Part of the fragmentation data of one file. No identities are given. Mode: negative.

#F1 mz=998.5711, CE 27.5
# s, > 30 %
564.608 292.995 158.023 154.147 112.888 87.025

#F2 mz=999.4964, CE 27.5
# s, > 30 %
323.129 187.113 135.009
# m, 5–30 %
324.133 164.048 153.020 132.058 91.019
# w, ≤ 5 %
281.119 188.116 149.025

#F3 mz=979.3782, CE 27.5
# s, > 30 %
337.145 119.050
# m, 5–30 %
338.148 279.067
# w, ≤ 5 %
322.121 295.135 267.066 248.069 216.079 203.072 202.064 201.056 187.040 159.082 159.045 136.017

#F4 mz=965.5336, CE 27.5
# s, > 30 %
227.129 183.139
# m, 5–30 %
209.118 165.129
# w, ≤ 5 %
228.133 184.143 111.082 96.960

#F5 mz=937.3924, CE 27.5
# s, > 30 %
225.077
# m, 5–30 %
549.256 387.168 387.129 165.056 163.113 151.040
# w, ≤ 5 %
388.127 226.081 181.087 181.051 166.064 165.020 154.027 149.061 134.038 119.035 113.025 101.025 89.025 85.030 71.014

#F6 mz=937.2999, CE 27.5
# s, > 30 %
447.094 327.051
# m, 5–30 %
448.097 357.062 328.055 299.056 298.049 297.041 285.040 284.033 133.030
# w, ≤ 5 %
369.061 358.066 339.051 311.057 191.035 175.040 165.019 163.040 163.003 125.025 109.030

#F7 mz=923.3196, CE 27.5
# s, > 30 %
447.093 327.051
# m, 5–30 %
448.097 357.062 328.055 299.056 298.048 297.041 285.041 284.033 133.030
# w, ≤ 5 %
369.061 358.063 339.051 311.056 191.035 175.040 163.040 163.004 149.025 138.056 109.030

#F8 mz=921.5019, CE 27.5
# s, > 30 %
407.187 219.066 187.113
# m, 5–30 %
408.189 175.077 164.048 133.066 132.058
# w, ≤ 5 %
851.234 501.008 397.136 351.126 277.218 245.081 188.117 176.012 163.004 151.077 125.025 116.929 109.066 65.003

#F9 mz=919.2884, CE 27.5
# s, > 30 %
447.094 327.051
# m, 5–30 %
448.096 357.062 328.054 299.056 298.048 297.041 285.040 284.033 133.030
# w, ≤ 5 %
369.062 358.065 339.051 311.057 300.058 175.040 165.020 163.040 109.030 101.025 71.014

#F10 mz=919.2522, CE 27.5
# s, > 30 %
299.056 284.033
# m, 5–30 %
503.120 300.060 209.082
# w, ≤ 5 %
504.121 488.096 371.135 341.067 298.048 297.041 285.036 283.025 256.037 255.030 165.092

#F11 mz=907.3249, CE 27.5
# s, > 30 %
431.099 311.056 283.061
# m, 5–30 %
432.102 341.067 312.060 117.035
# w, ≤ 5 %
433.105 323.057 293.046 284.065 281.046 269.046 268.038 239.071 163.040 161.025 159.045 135.045 121.030 85.030 71.014

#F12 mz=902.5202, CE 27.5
# s, > 30 %
407.187 219.066 187.113
# m, 5–30 %
408.190 164.048 151.004 133.066 132.058 65.003
# w, ≤ 5 %
255.176 233.082 220.070 188.117 177.020 176.012 175.077 161.097 151.077 119.050 109.066 107.014 63.024

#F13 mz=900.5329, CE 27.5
# s, > 30 %
343.240 342.237 341.234 325.181 278.221 277.216 190.920 114.022 92.928 62.892

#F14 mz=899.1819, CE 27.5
# s, > 30 %
431.099 311.056 283.061
# m, 5–30 %
432.101 341.067 312.059 191.020 117.035 85.030
# w, ≤ 5 %
323.056 293.045 284.066 281.045 269.046 268.038 239.071 209.030 163.040 161.025 149.024 135.045 77.040

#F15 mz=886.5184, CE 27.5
# s, > 30 %
61.988

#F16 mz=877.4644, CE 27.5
# s, > 30 %
651.670 289.815 277.217 209.118

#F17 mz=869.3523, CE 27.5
# s, > 30 %
423.182 354.111
# m, 5–30 %
800.282 731.212 424.185 355.118 353.103 248.069 235.061 234.053 219.067 207.066 205.051 191.071 191.035 178.064 163.040 163.004 137.996 119.050 110.001
# w, ≤ 5 %
206.059

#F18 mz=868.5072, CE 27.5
# s, > 30 %
61.988

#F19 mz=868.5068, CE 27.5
# s, > 30 %
61.988
# w, ≤ 5 %
211.134

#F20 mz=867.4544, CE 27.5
# s, > 30 %
353.140
# m, 5–30 %
354.143 219.066 133.066 119.050
# w, ≤ 5 %
341.232 295.061 264.064 218.058 203.072 201.055 190.064 186.032 176.011 175.076 175.003 161.025 151.077 109.066 96.960 68.998 65.003

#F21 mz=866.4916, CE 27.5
# s, > 30 %
61.988

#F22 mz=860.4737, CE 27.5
# s, > 30 %
452.278 255.233
# m, 5–30 %
453.283 256.237 196.038 140.012 116.929 96.960 78.959
# w, ≤ 5 %
438.691 407.189 296.145 214.049 152.997 143.998 117.928 81.928 61.988

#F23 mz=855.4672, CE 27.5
# s, > 30 %
98.956 96.960
# m, 5–30 %
855.463 293.214
# w, ≤ 5 %
521.972 393.881 289.180 277.217 273.342 209.119 197.119 124.105 116.928 115.921 99.009 97.960 82.955 79.958 78.959 71.014 62.959 61.988

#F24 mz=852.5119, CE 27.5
# s, > 30 %
61.988

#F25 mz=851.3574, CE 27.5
# s, > 30 %
407.187 151.003 96.960 92.928
# m, 5–30 %
746.966 408.189 341.234 334.664 282.914 84.055

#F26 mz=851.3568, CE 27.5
# s, > 30 %
96.960
# m, 5–30 %
407.187 119.050 61.988
# w, ≤ 5 %
408.190 305.142 287.129 209.119 79.957 78.959 71.014

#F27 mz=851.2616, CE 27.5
# s, > 30 %
447.093 327.051
# m, 5–30 %
448.097 357.062 328.055 299.056 298.048 297.041 285.040 284.033 133.030
# w, ≤ 5 %
369.061 358.065 339.052 311.056 199.041 191.035 175.040 165.019 163.040 163.004 109.029

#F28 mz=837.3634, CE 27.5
# s, > 30 %
407.187 119.050
# m, 5–30 %
408.190 287.129
# w, ≤ 5 %
429.169 377.176 305.139 288.133 287.097 275.130 271.134 269.120 257.118 213.129 145.030 120.054 96.960 82.954 61.988

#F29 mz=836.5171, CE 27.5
# s, > 30 %
61.988

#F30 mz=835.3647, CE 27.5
# s, > 30 %
96.960
# w, ≤ 5 %
209.119 79.957 78.959

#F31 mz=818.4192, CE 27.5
# s, > 30 %
61.988

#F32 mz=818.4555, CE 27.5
# s, > 30 %
61.988
# w, ≤ 5 %
307.192 293.213 289.182

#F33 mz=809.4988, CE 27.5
# s, > 30 %
675.488 488.307 423.069 349.219 277.218 152.018 137.040 73.095

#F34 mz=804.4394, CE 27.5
# s, > 30 %
61.988

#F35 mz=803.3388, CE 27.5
# s, > 30 %
96.960
# w, ≤ 5 %
79.957 78.959 61.988

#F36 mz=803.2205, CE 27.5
# s, > 30 %
413.088 293.046
# m, 5–30 %
641.304 414.091 294.049 191.020 175.004 173.024 117.035 85.030
# w, ≤ 5 %
642.310 623.298 449.276 359.149 163.041 147.030 131.014 129.020 96.960 71.014 59.014 57.035

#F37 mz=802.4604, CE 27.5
# s, > 30 %
61.988
# w, ≤ 5 %
277.218 211.134

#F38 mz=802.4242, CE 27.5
# s, > 30 %
61.988

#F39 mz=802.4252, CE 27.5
# s, > 30 %
61.988
# w, ≤ 5 %
125.025

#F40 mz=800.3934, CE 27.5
# s, > 30 %
61.988
# w, ≤ 5 %
96.960

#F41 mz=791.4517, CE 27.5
# s, > 30 %
491.244 422.174
# m, 5–30 %
492.248 423.179 248.069 235.061 234.053 220.074 219.066 207.066 206.058 205.051 191.071 187.113 178.064 163.040 163.004 152.012 137.996 110.001
# w, ≤ 5 %
191.036 151.004

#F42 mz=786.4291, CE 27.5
# s, > 30 %
61.988

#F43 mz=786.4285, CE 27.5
# s, > 30 %
61.988

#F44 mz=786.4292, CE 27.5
# s, > 30 %
61.988
# m, 5–30 %
724.436 723.432 277.218 183.139
# w, ≤ 5 %
278.222 209.119 165.129 116.929 101.025 80.965 71.014 59.014

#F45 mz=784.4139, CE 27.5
# s, > 30 %
61.988
# w, ≤ 5 %
278.221 277.217 209.119

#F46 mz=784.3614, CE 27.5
# s, > 30 %
61.988
# w, ≤ 5 %
96.960

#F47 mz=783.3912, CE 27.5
# s, > 30 %
391.191 119.050
# m, 5–30 %
783.380 392.196 391.141 289.145 277.218 271.135 238.095 237.091 209.119
# w, ≤ 5 %
381.696 353.750 290.148 276.102 267.063 264.075 257.174 120.054 78.960 61.988

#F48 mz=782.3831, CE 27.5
# s, > 30 %
61.988
# w, ≤ 5 %
96.960 59.014

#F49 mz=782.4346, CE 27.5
# s, > 30 %
61.988
# w, ≤ 5 %
223.134 80.965

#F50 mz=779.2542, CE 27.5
# s, > 30 %
371.135 209.082
# m, 5–30 %
210.085 165.092 59.014
# w, ≤ 5 %
407.112 372.138 363.205 191.072 166.096 125.061 125.025 123.082 99.082 96.960 81.035 71.014

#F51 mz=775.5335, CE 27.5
# s, > 30 %
61.988

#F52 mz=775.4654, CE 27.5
# s, > 30 %
96.960
# w, ≤ 5 %
79.957 78.959

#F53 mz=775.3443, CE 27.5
# s, > 30 %
96.960
# w, ≤ 5 %
79.957 78.959

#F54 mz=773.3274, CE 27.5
# s, > 30 %
96.960
# w, ≤ 5 %
79.957 78.959

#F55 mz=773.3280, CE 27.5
# s, > 30 %
96.960
# w, ≤ 5 %
79.957 78.959

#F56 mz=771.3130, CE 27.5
# s, > 30 %
96.960
# w, ≤ 5 %
79.957 78.959 61.988

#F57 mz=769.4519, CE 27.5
# s, > 30 %
255.233 209.118 61.988
# m, 5–30 %
761.048 549.438 220.001

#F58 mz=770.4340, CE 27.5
# s, > 30 %
61.988
# w, ≤ 5 %
379.193 212.138 211.134 187.114

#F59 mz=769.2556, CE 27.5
# s, > 30 %
447.094 327.051
# m, 5–30 %
448.097 357.062 328.054 299.056 298.048 297.040 285.041 284.033 133.030
# w, ≤ 5 %
369.061 358.065 339.051 311.057 175.040 165.019 163.040 163.003 121.030 109.030 71.014

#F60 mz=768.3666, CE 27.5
# s, > 30 %
61.988
# w, ≤ 5 %
69.206

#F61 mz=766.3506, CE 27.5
# s, > 30 %
61.988
# w, ≤ 5 %
209.119 96.960

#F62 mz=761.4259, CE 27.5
# s, > 30 %
761.430 368.130 281.249 277.218 71.014 61.988
# m, 5–30 %
746.867 656.458 563.334 339.880 298.843 278.000 234.053 73.919 61.985

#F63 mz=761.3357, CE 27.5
# s, > 30 %
368.127 323.129 187.113 135.009
# m, 5–30 %
761.329 437.197 422.174 369.131 324.133 277.217 234.054 219.066 209.118 178.063 164.048 163.040 163.004 153.020 132.058 119.050 110.001 91.019

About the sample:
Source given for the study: Rhynchosia volubilis
Mass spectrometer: Q Exactive
Data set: Reference metabolome of Rhynchosia volubilis, several tissues, redundant spectra removed
